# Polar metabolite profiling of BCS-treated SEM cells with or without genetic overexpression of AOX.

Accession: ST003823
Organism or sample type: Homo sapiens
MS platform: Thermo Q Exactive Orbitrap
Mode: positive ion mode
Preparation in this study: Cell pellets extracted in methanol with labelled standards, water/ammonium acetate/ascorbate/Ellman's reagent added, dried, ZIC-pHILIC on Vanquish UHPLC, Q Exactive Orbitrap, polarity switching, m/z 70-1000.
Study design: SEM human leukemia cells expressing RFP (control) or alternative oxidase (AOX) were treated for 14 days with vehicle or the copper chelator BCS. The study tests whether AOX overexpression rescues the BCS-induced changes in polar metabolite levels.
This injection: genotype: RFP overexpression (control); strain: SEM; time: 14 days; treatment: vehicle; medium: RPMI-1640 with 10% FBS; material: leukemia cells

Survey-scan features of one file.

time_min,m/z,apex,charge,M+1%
3.48,73.028,4.7e4,-,-
3.48,274.187,4.6e4,-,-
3.48,213.112,4.6e4,-,-
3.51,290.086,4.5e5,-,-
3.51,881.868,3.2e5,1,45
3.51,241.059,1.2e5,-,-
3.51,194.084,9.5e4,-,-
3.51,189.123,9.2e4,-,-
3.51,178.158,9.0e4,-,-
3.51,502.242,8.4e4,-,-
3.51,450.898,7.8e4,-,-
3.51,557.990,7.5e4,-,-
3.51,134.081,7.0e4,-,-
3.51,294.053,6.0e4,-,-
3.51,288.070,6.0e4,-,-
3.51,84.044,5.6e4,-,-
3.51,175.148,5.4e4,-,-
3.51,256.154,5.2e4,-,-
3.51,249.184,5.1e4,-,-
3.51,457.274,4.7e4,-,-
3.51,730.015,4.1e4,-,-
3.53,167.081,4.9e5,-,-
3.53,270.315,2.8e5,1,26
3.53,523.954,2.8e5,1,20
3.53,201.086,1.2e5,-,-
3.53,97.652,1.1e5,-,-
3.53,306.080,8.5e4,-,-
3.53,681.475,8.2e4,-,-
3.53,454.923,6.5e4,-,-
3.53,207.017,5.2e4,-,-
3.53,242.174,4.3e4,-,-
3.53,226.128,4.1e4,-,-
3.56,139.050,2.4e5,-,-
3.56,315.087,1.6e5,-,-
3.56,121.039,1.4e5,-,-
3.56,97.101,7.3e4,-,-
3.56,169.060,6.1e4,-,-
3.56,609.911,5.3e4,-,-
3.56,216.122,4.7e4,-,-
3.56,169.097,4.4e4,-,-
3.58,393.063,1.2e5,-,-
3.58,461.357,1.1e5,-,-
3.58,134.060,1.1e5,-,-
3.58,422.975,9.3e4,-,-
3.58,457.301,6.7e4,-,-
3.58,85.028,6.5e4,-,-
3.58,368.423,5.7e4,-,-
3.58,201.123,5.6e4,-,-
3.58,531.406,5.6e4,-,-
3.58,250.999,5.3e4,-,-
3.58,293.174,4.8e4,-,-
3.58,470.898,4.7e4,-,-
3.58,168.101,4.3e4,-,-
3.58,155.081,4.1e4,-,-
3.61,152.070,5.1e5,-,-
3.61,127.086,3.4e5,-,-
3.61,515.410,7.5e4,-,-
3.61,427.102,7.2e4,-,-
3.61,446.225,6.7e4,-,-
3.61,143.154,4.8e4,-,-
3.61,139.111,4.4e4,-,-
3.61,244.117,4.2e4,-,-
3.63,846.894,5.4e5,1,37
3.63,446.008,2.8e5,-,-
3.63,131.033,1.5e5,-,-
3.63,269.046,1.1e5,-,-
3.63,111.044,9.4e4,-,-
3.63,95.060,9.0e4,-,-
3.63,203.061,6.9e4,-,-
3.63,175.144,5.7e4,-,-
3.63,294.205,5.4e4,-,-
3.63,80.049,5.2e4,-,-
3.63,227.102,4.7e4,-,-
3.63,79.021,4.1e4,-,-
3.66,128.070,3.8e5,-,-
3.66,302.049,2.3e5,-,-
3.66,214.090,1.9e5,-,-
3.66,145.097,1.8e5,-,-
3.66,146.117,1.5e5,-,-
3.66,385.047,1.1e5,-,-
3.66,235.007,1.1e5,-,-
3.66,182.065,8.5e4,-,-
3.66,533.993,7.0e4,-,-
3.66,450.965,6.5e4,-,-
3.68,168.065,2.3e5,-,-
3.68,359.107,1.0e5,-,-
3.68,150.054,9.6e4,-,-
3.68,377.143,9.0e4,-,-
3.68,164.055,7.6e4,-,-
3.68,106.049,5.9e4,-,-
3.68,145.072,4.7e4,-,-
3.71,381.018,2.6e5,-,-
3.71,150.112,2.6e5,-,-
3.71,111.055,1.8e5,-,-
3.71,195.076,1.2e5,-,-
3.71,171.076,7.1e4,-,-
3.71,442.910,6.6e4,-,-
3.71,537.166,5.7e4,-,-
3.71,151.111,4.7e4,-,-
3.71,119.085,4.2e4,-,-
